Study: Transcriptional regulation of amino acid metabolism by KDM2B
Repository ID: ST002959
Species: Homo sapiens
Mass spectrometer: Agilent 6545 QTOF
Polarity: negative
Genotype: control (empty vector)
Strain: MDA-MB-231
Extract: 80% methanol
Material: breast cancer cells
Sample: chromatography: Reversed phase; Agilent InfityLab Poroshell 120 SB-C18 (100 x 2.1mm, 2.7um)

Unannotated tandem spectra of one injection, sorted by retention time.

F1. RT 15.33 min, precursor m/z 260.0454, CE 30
high [30-100%]: [129.0201, 130.0156]
mid [10-30%]: [131.0126, 216.0387, 217.0333, 243.0309]
low [0-10%]: [128.0237, 218.0313, 242.0351, 260.0472]

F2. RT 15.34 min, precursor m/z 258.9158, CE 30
high [30-100%]: [129.0189, 130.0157, 146.9377, 174.9978]
mid [10-30%]: [102.9476, 128.0224, 154.9919, 216.0392, 217.0336, 242.0344]

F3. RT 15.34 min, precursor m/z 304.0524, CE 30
high [30-100%]: [173.0273, 174.0225, 286.0424, 287.0398]
mid [10-30%]: [130.0156, 172.0301, 175.0198, 244.9837, 261.0400, 264.9890]

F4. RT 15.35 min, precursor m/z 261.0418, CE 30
high [30-100%]: [130.0156, 131.0126]
mid [10-30%]: [129.0201, 217.0335, 218.0316, 243.0314, 261.0404]
low [0-10%]: [219.0275, 244.0263]

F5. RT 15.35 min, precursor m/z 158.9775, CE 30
high [30-100%]: [130.0156, 131.0126]
mid [10-30%]: [102.9872, 114.9879]
low [0-10%]: [62.9875, 86.9923, 92.9941, 97.0647, 131.9838]

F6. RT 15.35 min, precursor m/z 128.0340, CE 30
high [30-100%]: [70.7109, 128.0332]
mid [10-30%]: [56.4167, 62.0549, 62.8007, 71.0403]

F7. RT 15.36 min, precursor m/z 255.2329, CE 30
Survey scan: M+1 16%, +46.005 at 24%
high [30-100%]: [255.2344]
low [0-10%]: [92.9941, 151.0179, 164.9302, 170.9866, 182.9414, 190.9920, 214.9924, 226.9308, 234.9996]

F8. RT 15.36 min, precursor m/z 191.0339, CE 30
high [30-100%]: [102.9475, 146.9377]
low [0-10%]: [87.9240, 103.9183]

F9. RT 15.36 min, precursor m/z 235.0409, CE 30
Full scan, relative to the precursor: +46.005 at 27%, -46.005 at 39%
high [30-100%]: [103.0001, 189.0345, 217.0338, 218.0315]
mid [10-30%]: [102.0039, 188.0399, 194.9867, 214.9919, 235.0406]
low [0-10%]: [151.0003]

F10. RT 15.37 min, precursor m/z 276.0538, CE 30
high [30-100%]: [130.0155, 131.0125, 145.0286, 234.1851]
mid [10-30%]: [144.0316, 232.0447, 233.0435]
low [0-10%]: [134.0365, 231.1753, 276.0558]

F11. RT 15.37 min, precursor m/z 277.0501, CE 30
high [30-100%]: [131.0126, 234.1851]
mid [10-30%]: [145.0272]
low [0-10%]: [130.0156, 134.0367, 144.0318, 192.9881, 232.0477, 233.0434, 235.1909]

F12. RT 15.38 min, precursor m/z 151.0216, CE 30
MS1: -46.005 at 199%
high [30-100%]: [105.0161]
mid [10-30%]: [104.0188, 131.0128]
low [0-10%]: [92.9269, 94.9247, 130.0156]

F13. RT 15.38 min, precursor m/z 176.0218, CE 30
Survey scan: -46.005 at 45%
high [30-100%]: [146.9597]
mid [10-30%]: [92.9942, 113.0011, 118.9649]
low [0-10%]: [130.0156, 131.0117, 147.9635, 154.9919, 160.9766, 176.0205]

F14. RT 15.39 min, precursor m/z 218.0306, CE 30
high [30-100%]: [218.0315]
low [0-10%]: [86.0088, 87.0054, 99.9246, 144.0318, 145.0288, 172.0258, 173.0227, 200.0200, 201.0164]

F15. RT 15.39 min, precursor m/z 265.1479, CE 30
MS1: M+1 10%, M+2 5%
high [30-100%]: [265.1486]
mid [10-30%]: [96.9586]
low [0-10%]: [103.0001, 112.9842, 131.0128, 133.0172, 175.0194, 219.0277, 244.9825, 247.0217]

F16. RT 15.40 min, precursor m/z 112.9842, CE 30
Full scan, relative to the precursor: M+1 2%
high [30-100%]: [68.9945]
low [0-10%]: [112.9840]

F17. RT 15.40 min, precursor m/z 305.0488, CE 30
high [30-100%]: [173.0274, 174.0225, 175.0196, 287.0399, 288.0345]
mid [10-30%]: [130.0157, 131.0125, 244.9824, 262.0385, 264.9873]

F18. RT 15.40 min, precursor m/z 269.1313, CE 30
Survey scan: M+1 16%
high [30-100%]: [62.9625, 269.1324]
mid [10-30%]: [228.9874, 248.9980]
low [0-10%]: [164.9961, 182.9860, 188.9974, 209.0024, 220.9836]

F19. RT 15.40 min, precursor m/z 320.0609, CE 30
high [30-100%]: [131.0126, 174.0230, 175.0201, 188.0396, 189.0349, 288.0346, 301.0529, 302.0503]
mid [10-30%]: [254.9871, 303.0445]

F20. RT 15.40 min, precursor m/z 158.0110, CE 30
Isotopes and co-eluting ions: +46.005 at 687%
high [30-100%]: [130.0156, 131.0126]
mid [10-30%]: [102.9871, 114.9878, 158.0113]
low [0-10%]: [86.9923, 89.0227, 92.9941, 97.0647, 129.0202]

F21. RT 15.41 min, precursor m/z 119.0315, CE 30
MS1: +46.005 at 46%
high [30-100%]: [52.3769, 52.5565, 72.8306, 100.4449, 111.4573]

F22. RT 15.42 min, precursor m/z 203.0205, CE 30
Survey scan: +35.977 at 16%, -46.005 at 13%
high [30-100%]: [157.0157, 158.0113]
mid [10-30%]: [130.0157]
low [0-10%]: [129.0202, 159.9544]

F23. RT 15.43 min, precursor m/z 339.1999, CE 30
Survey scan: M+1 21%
high [30-100%]: [339.1978]
low [0-10%]: [146.9377, 183.0118, 254.9871, 278.9849, 298.9925]

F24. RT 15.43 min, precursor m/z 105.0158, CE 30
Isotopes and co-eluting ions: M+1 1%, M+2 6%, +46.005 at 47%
high [30-100%]: [59.4515, 68.3505, 91.6937]

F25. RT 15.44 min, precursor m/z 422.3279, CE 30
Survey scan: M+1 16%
high [30-100%]: [54.0200, 166.8878, 278.9849, 298.9925, 316.9826, 362.9855, 382.9815, 392.1278, 402.9831]

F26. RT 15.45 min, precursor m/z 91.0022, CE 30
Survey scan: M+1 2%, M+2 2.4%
high [30-100%]: [71.0710, 78.2457, 79.9145]

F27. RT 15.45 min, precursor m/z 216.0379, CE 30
high [30-100%]: [216.0391]
mid [10-30%]: [86.0087]
low [0-10%]: [85.0127, 87.0046, 133.0094, 143.0352, 152.9963, 171.0309, 194.9867, 199.0229]

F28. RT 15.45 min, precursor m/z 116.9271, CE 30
high [30-100%]: [116.9277]
mid [10-30%]: [99.9247]
low [0-10%]: [73.0279]

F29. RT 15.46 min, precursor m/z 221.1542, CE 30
high [30-100%]: [221.1550]
mid [10-30%]: [175.0197]
low [0-10%]: [87.9232, 89.0039, 103.9183, 131.0128, 145.0272, 154.9919, 175.9370, 191.0145]

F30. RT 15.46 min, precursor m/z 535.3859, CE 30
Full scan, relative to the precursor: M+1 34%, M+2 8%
high [30-100%]: [390.9814, 414.9845, 474.9819, 489.3782, 494.9947]
mid [10-30%]: [94.9791, 408.9884, 434.9964, 454.9693, 514.9996]

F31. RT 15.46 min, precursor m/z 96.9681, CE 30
high [30-100%]: [78.9576]
low [0-10%]: [79.9559]

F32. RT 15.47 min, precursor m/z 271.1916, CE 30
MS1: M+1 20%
high [30-100%]: [253.1816, 271.1921]
mid [10-30%]: [209.1915]
low [0-10%]: [62.9624, 186.9975, 210.1940, 231.0055, 254.1861]

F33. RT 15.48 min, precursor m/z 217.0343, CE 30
high [30-100%]: [217.0335]
low [0-10%]: [86.0086, 87.0053, 99.9246, 144.0314, 171.0310, 172.0278, 197.0037, 199.0228, 200.0199]

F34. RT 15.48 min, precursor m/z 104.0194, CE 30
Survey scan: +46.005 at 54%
high [30-100%]: [69.9002, 72.5279, 94.8896]

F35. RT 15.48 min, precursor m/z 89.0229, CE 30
high [30-100%]: [89.0227]
low [0-10%]: [55.4134, 63.5037, 72.8707]

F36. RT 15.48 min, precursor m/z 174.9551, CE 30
high [30-100%]: [146.9596]
mid [10-30%]: [160.9762, 174.9559]
low [0-10%]: [118.9650]

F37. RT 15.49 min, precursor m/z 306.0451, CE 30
high [30-100%]: [174.0227, 175.0198, 262.1803, 288.0348]
mid [10-30%]: [131.0128, 244.0263, 262.0392, 266.9840, 287.0362, 289.0298]

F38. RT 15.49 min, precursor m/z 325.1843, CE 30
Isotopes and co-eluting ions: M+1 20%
high [30-100%]: [325.1838]
low [0-10%]: [136.9081, 188.9999, 220.9867, 223.8593, 244.9837, 256.2353, 264.9890, 281.2483, 304.9826]

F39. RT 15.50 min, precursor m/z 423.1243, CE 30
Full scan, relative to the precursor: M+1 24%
high [30-100%]: [423.1207]
low [0-10%]: [278.9849, 298.9925, 402.9831]

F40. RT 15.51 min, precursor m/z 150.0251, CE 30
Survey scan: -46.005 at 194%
high [30-100%]: [104.0198, 105.0161]
mid [10-30%]: [130.0156, 131.0126]
low [0-10%]: [92.9278]

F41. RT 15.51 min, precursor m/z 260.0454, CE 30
high [30-100%]: [129.0201, 130.0156]
mid [10-30%]: [131.0126, 217.0334, 243.0312]
low [0-10%]: [128.0235, 216.0386, 218.0314, 242.0350, 260.0468]

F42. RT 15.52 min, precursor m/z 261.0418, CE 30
high [30-100%]: [130.0156, 131.0126]
mid [10-30%]: [129.0202, 217.0337, 218.0317]
low [0-10%]: [219.0278, 243.0317, 244.0266, 261.0407]

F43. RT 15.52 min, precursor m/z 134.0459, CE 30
high [30-100%]: [134.0456]
mid [10-30%]: [69.8027, 107.0352]

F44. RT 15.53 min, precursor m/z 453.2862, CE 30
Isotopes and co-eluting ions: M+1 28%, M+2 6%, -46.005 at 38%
high [30-100%]: [407.2831]
mid [10-30%]: [289.0858, 408.2833]
low [0-10%]: [197.0588, 328.9823, 365.1203, 412.9872]

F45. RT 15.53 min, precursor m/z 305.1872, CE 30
high [30-100%]: [174.0229, 175.0199, 262.1805, 287.0356, 288.0347]
mid [10-30%]: [173.0277, 262.0401]
low [0-10%]: [261.0411, 263.1864, 264.9891]

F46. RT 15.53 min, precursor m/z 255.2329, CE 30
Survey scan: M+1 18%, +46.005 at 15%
high [30-100%]: [255.2344]
low [0-10%]: [151.0161, 164.9296, 170.9870, 182.9414, 190.9945, 194.9867, 214.9921, 226.9308, 234.9996]

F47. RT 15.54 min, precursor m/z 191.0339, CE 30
high [30-100%]: [102.9475, 146.9377]
low [0-10%]: [58.9933, 87.9240, 103.9183]

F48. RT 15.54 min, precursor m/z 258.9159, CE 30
high [30-100%]: [102.9475, 129.0201, 130.0156, 146.9376]
mid [10-30%]: [128.0235, 154.9915, 174.9979, 216.0388, 217.0335, 242.0359]

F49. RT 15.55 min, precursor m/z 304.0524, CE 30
high [30-100%]: [173.0272, 174.0227, 262.1802, 286.0425, 287.0402]
mid [10-30%]: [130.0156, 172.0301, 175.0195, 243.0314, 261.0444]

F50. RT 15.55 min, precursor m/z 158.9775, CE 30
high [30-100%]: [130.0156, 131.0126]
mid [10-30%]: [102.9872, 114.9878]
low [0-10%]: [70.8844, 86.9923, 92.9941, 97.0647, 116.9265, 131.9838]

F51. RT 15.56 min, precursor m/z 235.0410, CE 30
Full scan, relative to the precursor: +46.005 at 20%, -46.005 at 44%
high [30-100%]: [103.0001, 189.0343, 214.9922, 218.0316]
mid [10-30%]: [89.0037, 102.0039, 174.0226, 188.0399, 194.9867, 217.0340]

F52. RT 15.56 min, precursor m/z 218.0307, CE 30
high [30-100%]: [218.0315]
low [0-10%]: [86.0089, 87.0053, 144.0315, 145.0276, 172.0259, 173.0227, 198.9829, 200.0197, 201.0164]

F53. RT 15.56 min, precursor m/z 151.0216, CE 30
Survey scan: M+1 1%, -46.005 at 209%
high [30-100%]: [105.0161]
mid [10-30%]: [104.0199, 131.0126]
low [0-10%]: [92.9278, 94.9256, 130.0156]

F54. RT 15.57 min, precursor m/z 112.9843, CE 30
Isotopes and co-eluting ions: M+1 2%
high [30-100%]: [68.9944]
low [0-10%]: [70.3827, 112.9840]

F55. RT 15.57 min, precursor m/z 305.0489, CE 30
high [30-100%]: [173.0273, 174.0226, 175.0199, 262.1803, 287.0398, 288.0346]
mid [10-30%]: [130.0152, 261.0403, 262.0384, 264.9878]

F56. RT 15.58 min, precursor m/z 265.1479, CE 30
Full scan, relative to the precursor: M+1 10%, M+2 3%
high [30-100%]: [265.1486]
mid [10-30%]: [96.9587]
low [0-10%]: [102.9999, 112.9839, 131.0127, 133.0167, 175.0202, 219.0268, 244.9825, 247.0211]

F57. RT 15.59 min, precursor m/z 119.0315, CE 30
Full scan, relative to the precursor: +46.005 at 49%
high [30-100%]: [70.3027]
mid [10-30%]: [66.6867, 83.6734, 86.0405]

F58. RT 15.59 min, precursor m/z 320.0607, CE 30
high [30-100%]: [131.0126, 174.0225, 175.0200, 188.0399, 189.0361, 234.1850, 288.0346, 301.0529, 302.0506]
mid [10-30%]: [278.9849]

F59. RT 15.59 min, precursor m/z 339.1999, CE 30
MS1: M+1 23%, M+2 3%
high [30-100%]: [339.1978]
low [0-10%]: [146.9377, 183.0118, 254.9871, 278.9824, 298.9920]

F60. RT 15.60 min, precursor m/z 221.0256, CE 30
high [30-100%]: [89.0035, 131.0125, 174.0223, 175.0195, 221.0272]
mid [10-30%]: [103.9192, 145.0288, 154.9917, 176.0189, 191.0156]

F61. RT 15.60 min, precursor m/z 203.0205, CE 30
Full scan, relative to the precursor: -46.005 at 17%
high [30-100%]: [157.0138, 158.0113]
mid [10-30%]: [130.0156]
low [0-10%]: [129.0203, 159.9542]

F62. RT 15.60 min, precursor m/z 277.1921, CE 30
high [30-100%]: [131.0126, 145.0272, 234.1851]
mid [10-30%]: [192.9879, 233.0434]
low [0-10%]: [130.0156, 235.1883, 245.0237, 259.0406]

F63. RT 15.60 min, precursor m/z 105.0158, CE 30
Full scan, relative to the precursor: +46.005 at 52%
high [30-100%]: [56.3392, 60.0080, 60.2676, 71.1768, 89.8458, 94.5033]

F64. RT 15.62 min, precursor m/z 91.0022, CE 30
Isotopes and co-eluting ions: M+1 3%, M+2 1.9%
high [30-100%]: [52.7594, 69.3595, 71.0721]

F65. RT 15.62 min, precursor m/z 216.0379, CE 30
high [30-100%]: [216.0389]
mid [10-30%]: [86.0086]
low [0-10%]: [85.0127, 87.0054, 143.0352, 152.9963, 169.1581, 171.0308, 198.0279, 199.0229]

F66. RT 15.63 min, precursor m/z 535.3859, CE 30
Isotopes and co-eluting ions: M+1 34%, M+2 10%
high [30-100%]: [70.9217, 489.3814]
mid [10-30%]: [157.8061, 198.1311, 390.9814, 414.9925, 423.8811, 455.0061, 474.9819, 490.3788]

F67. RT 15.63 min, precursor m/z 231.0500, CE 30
high [30-100%]: [231.0489]
low [0-10%]: [86.0087, 87.0054, 99.9246, 115.9197, 144.9229, 182.9860, 190.9920, 202.8865, 210.9998]

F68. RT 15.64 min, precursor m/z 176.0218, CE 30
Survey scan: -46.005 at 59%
high [30-100%]: [146.9597]
mid [10-30%]: [92.9941, 113.0010, 118.9649]
low [0-10%]: [130.0170, 131.0126, 147.9634, 154.9919, 160.9762, 176.0211]

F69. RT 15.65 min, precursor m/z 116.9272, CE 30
high [30-100%]: [116.9277]
mid [10-30%]: [99.9247]
low [0-10%]: [52.9972, 73.0279, 79.0615]

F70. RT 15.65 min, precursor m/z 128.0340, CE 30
high [30-100%]: [69.5148, 128.0336]
mid [10-30%]: [56.2511]

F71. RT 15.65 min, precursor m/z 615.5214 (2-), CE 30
high [30-100%]: [411.0042, 430.9714, 474.9917, 494.9843, 514.9886, 534.9965, 554.9848, 575.0089, 595.0024, 597.3495]

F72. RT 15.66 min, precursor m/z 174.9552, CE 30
high [30-100%]: [146.9597]
mid [10-30%]: [160.9761, 174.9560]
low [0-10%]: [118.9652, 154.9918]

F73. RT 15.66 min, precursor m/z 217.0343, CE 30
high [30-100%]: [217.0335]
low [0-10%]: [86.0086, 87.0053, 99.9246, 143.0352, 144.0318, 171.0309, 172.0258, 199.0228, 200.0199]

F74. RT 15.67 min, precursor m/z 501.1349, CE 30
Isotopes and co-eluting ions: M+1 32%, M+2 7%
high [30-100%]: [501.1307]
low [0-10%]: [501.0135]

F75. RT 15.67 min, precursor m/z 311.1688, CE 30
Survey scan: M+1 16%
high [30-100%]: [311.1703]
low [0-10%]: [129.0549, 134.0456, 158.0452, 174.9539, 204.9886, 250.9949, 271.0016, 290.9828, 293.2130]

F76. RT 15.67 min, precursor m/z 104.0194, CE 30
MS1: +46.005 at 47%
high [30-100%]: [70.3788, 97.7229]
mid [10-30%]: [56.3380, 56.9322, 62.9150, 66.5114]

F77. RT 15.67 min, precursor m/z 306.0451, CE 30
high [30-100%]: [234.1851]
mid [10-30%]: [235.1876]
low [0-10%]: [87.0185, 174.0227, 175.0197, 288.0339]

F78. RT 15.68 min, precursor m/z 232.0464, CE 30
high [30-100%]: [232.0481]
low [0-10%]: [86.0087, 87.0051, 99.9246, 101.0202, 102.0040, 103.0000, 115.9196, 204.9886, 210.9998]

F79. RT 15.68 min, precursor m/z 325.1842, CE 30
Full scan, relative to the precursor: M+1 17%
high [30-100%]: [325.1838]
low [0-10%]: [73.0765, 131.0311, 136.9081, 244.9837, 264.9890, 284.9941, 304.9809]

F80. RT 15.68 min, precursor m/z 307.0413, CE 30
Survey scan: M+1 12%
high [30-100%]: [175.0197, 235.1877]
mid [10-30%]: [174.0226, 234.1851, 236.1931, 266.9841, 288.0345, 289.0292]
low [0-10%]: [131.0125, 263.0356]

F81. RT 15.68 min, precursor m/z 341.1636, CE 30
high [30-100%]: [234.1859, 305.1884]
mid [10-30%]: [216.9889, 236.9946, 254.9833, 260.1625]
low [0-10%]: [83.0482, 146.9377, 199.0069, 235.1876]

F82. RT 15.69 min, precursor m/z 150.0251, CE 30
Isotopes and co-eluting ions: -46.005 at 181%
high [30-100%]: [104.0189, 105.0162]
mid [10-30%]: [130.0151, 131.0126]
low [0-10%]: [92.9269]

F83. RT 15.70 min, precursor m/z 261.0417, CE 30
high [30-100%]: [130.0156, 131.0125]
mid [10-30%]: [129.0201, 217.0333, 218.0314, 261.0403]
low [0-10%]: [243.0313, 244.0259]

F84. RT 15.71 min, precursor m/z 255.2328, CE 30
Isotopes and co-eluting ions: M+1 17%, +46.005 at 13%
high [30-100%]: [255.2345]
low [0-10%]: [92.9941, 151.0161, 164.9294, 170.9860, 182.9414, 194.9867, 214.9916, 226.9308, 234.9996]

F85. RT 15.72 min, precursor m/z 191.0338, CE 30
high [30-100%]: [102.9475, 146.9376]
low [0-10%]: [87.9240, 103.9193]

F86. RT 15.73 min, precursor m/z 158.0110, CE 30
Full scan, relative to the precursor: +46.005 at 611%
high [30-100%]: [130.0156, 131.0126]
mid [10-30%]: [102.9873, 114.9878, 158.0116]
low [0-10%]: [86.9923, 89.0227, 92.9941, 97.0638, 129.0202]

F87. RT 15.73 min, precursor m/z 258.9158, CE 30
high [30-100%]: [102.9475, 129.0189, 130.0157, 146.9378, 174.9977]
mid [10-30%]: [128.0228, 154.9918, 216.0363, 217.0345, 242.0354]

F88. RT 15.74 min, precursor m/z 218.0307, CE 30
high [30-100%]: [218.0315]
low [0-10%]: [86.0087, 87.0053, 99.9246, 144.0318, 145.0288, 172.0258, 173.0230, 200.0202, 201.0164]

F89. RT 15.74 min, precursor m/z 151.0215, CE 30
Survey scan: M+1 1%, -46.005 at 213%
high [30-100%]: [105.0160]
mid [10-30%]: [104.0196, 131.0126]
low [0-10%]: [92.9278, 130.0156]

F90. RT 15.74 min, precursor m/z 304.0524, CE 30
high [30-100%]: [173.0275, 174.0228, 234.1853]
mid [10-30%]: [286.0430, 287.0404]
low [0-10%]: [130.0156, 172.0301, 175.0198, 261.0403, 264.9890]

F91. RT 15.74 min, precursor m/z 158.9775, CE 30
high [30-100%]: [130.0155, 131.0126]
mid [10-30%]: [102.9870, 114.9876]
low [0-10%]: [86.9923, 92.9941, 97.0647, 131.9838]

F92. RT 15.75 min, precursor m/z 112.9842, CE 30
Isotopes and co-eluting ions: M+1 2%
high [30-100%]: [68.9945]
low [0-10%]: [71.1944]

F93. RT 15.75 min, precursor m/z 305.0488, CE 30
high [30-100%]: [174.0226, 234.1851, 287.0404]
mid [10-30%]: [173.0272, 175.0198, 288.0341]
low [0-10%]: [130.0158, 235.1913, 262.0388, 264.9861]

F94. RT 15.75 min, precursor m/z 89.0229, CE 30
high [30-100%]: [89.0227]
mid [10-30%]: [54.0973]
low [0-10%]: [57.8719, 64.9676]

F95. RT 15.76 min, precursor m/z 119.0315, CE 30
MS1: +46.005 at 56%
high [30-100%]: [70.6393, 70.9705, 97.7229]
mid [10-30%]: [109.6394]

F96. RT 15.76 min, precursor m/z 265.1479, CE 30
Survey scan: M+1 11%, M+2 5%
high [30-100%]: [265.1486]
mid [10-30%]: [96.9586]
low [0-10%]: [103.0000, 112.9838, 131.0127, 133.0167, 175.0194, 219.0271, 244.9828, 247.0221]

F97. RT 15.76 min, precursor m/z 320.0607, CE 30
high [30-100%]: [131.0126, 174.0228, 175.0196, 188.0393, 189.0341, 302.0504]
mid [10-30%]: [276.0514, 278.9849, 288.0346, 301.0529]

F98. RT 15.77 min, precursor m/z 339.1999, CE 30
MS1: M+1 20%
high [30-100%]: [339.1978]
low [0-10%]: [71.0210, 146.9377, 183.0118, 254.9871, 278.9849, 298.9925]

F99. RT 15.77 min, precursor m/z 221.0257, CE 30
high [30-100%]: [89.0037, 131.0128, 174.0224, 175.0196]
mid [10-30%]: [103.9183, 130.0156, 145.0288, 154.9919, 176.0189, 191.0150]

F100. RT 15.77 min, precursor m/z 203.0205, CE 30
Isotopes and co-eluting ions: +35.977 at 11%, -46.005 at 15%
high [30-100%]: [158.0113]
mid [10-30%]: [130.0156, 157.0138]
low [0-10%]: [129.0201, 159.9544]

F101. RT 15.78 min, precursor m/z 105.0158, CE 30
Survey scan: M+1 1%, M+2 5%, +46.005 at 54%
high [30-100%]: [61.1442, 71.1762, 72.5426, 77.2000, 80.1740, 92.5922, 101.3040, 105.0161]

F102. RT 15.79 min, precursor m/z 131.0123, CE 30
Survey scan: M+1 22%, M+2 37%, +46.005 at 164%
high [30-100%]: [51.9524, 115.9197, 131.0126]

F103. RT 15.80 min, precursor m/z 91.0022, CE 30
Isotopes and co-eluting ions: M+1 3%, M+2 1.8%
high [30-100%]: [69.6266]
mid [10-30%]: [53.1505, 60.6968, 65.4440, 68.2616, 68.6355, 85.7920]

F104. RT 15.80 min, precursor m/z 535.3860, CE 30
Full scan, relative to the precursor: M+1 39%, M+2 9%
high [30-100%]: [489.3803]
mid [10-30%]: [94.9791, 414.9845, 434.9878, 454.9785, 474.9819, 490.3892, 494.9843, 514.9775]
low [0-10%]: [388.9872]

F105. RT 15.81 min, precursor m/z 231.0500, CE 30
high [30-100%]: [231.0489]
low [0-10%]: [59.0124, 71.0727, 86.0087, 87.0054, 99.9246, 115.9197, 182.9860, 190.9920, 210.9998]

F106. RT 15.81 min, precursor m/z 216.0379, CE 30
high [30-100%]: [216.0390]
mid [10-30%]: [86.0087]
low [0-10%]: [85.0127, 87.0054, 133.0094, 166.9901, 171.0301, 176.9953, 197.0037, 199.0229]

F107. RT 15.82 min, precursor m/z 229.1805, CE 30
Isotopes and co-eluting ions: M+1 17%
high [30-100%]: [59.0122]
mid [10-30%]: [229.1815]
low [0-10%]: [92.9941, 99.9246, 142.9914, 180.9881, 185.9252, 188.9949, 208.9852]

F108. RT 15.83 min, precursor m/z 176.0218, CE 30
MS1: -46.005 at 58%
high [30-100%]: [146.9597]
mid [10-30%]: [92.9941, 113.0011, 118.9648]
low [0-10%]: [130.0156, 131.0126, 147.9634, 154.9919, 160.9763, 176.0211]

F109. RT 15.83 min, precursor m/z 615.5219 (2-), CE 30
high [30-100%]: [125.0962, 154.9462, 187.0970, 474.9917, 494.9947, 514.9886, 534.9965, 554.9883, 569.3618, 594.9886]

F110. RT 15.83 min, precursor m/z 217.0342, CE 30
high [30-100%]: [217.0335]
low [0-10%]: [86.0086, 87.0054, 143.0352, 144.0318, 171.0306, 172.0277, 197.0037, 199.0228, 200.0200]

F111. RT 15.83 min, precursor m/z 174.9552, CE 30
high [30-100%]: [146.9596]
mid [10-30%]: [174.9560]
low [0-10%]: [118.9650, 154.9908, 160.9761]

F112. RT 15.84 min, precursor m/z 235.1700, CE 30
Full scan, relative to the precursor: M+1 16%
high [30-100%]: [235.1705]
low [0-10%]: [89.0036, 103.0000, 103.9183, 189.0342, 194.9867, 214.9925, 217.0335, 218.0316, 233.1549]

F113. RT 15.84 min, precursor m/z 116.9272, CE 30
high [30-100%]: [116.9277]
mid [10-30%]: [99.9248]
low [0-10%]: [58.0313, 73.0279, 75.0989]

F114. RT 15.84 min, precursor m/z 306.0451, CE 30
high [30-100%]: [174.0227, 175.0198, 234.1853, 288.0347]
mid [10-30%]: [130.0155, 131.0126, 244.0264, 262.0389, 287.0403, 289.0292]

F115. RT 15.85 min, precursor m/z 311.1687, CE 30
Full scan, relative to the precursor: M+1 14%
high [30-100%]: [311.1703]
low [0-10%]: [77.9923, 174.9539, 178.8570, 181.9876, 183.0119, 249.2204, 250.9949, 290.9828, 293.2130]

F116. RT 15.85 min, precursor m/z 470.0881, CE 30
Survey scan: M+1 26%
high [30-100%]: [470.0909]
low [0-10%]: [72.0383, 353.1034, 379.1013, 380.0904, 381.1110, 382.1157, 396.1053, 426.0979, 427.1025]

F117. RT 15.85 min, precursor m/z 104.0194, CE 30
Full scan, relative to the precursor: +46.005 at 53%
high [30-100%]: [52.4745, 52.7747, 62.1654, 69.7237, 71.5433, 95.1523]

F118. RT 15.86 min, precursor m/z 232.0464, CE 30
high [30-100%]: [232.0447]
low [0-10%]: [86.0087, 87.0053, 99.9246, 101.0202, 102.0039, 103.0000, 115.9196, 144.9212, 187.0436]
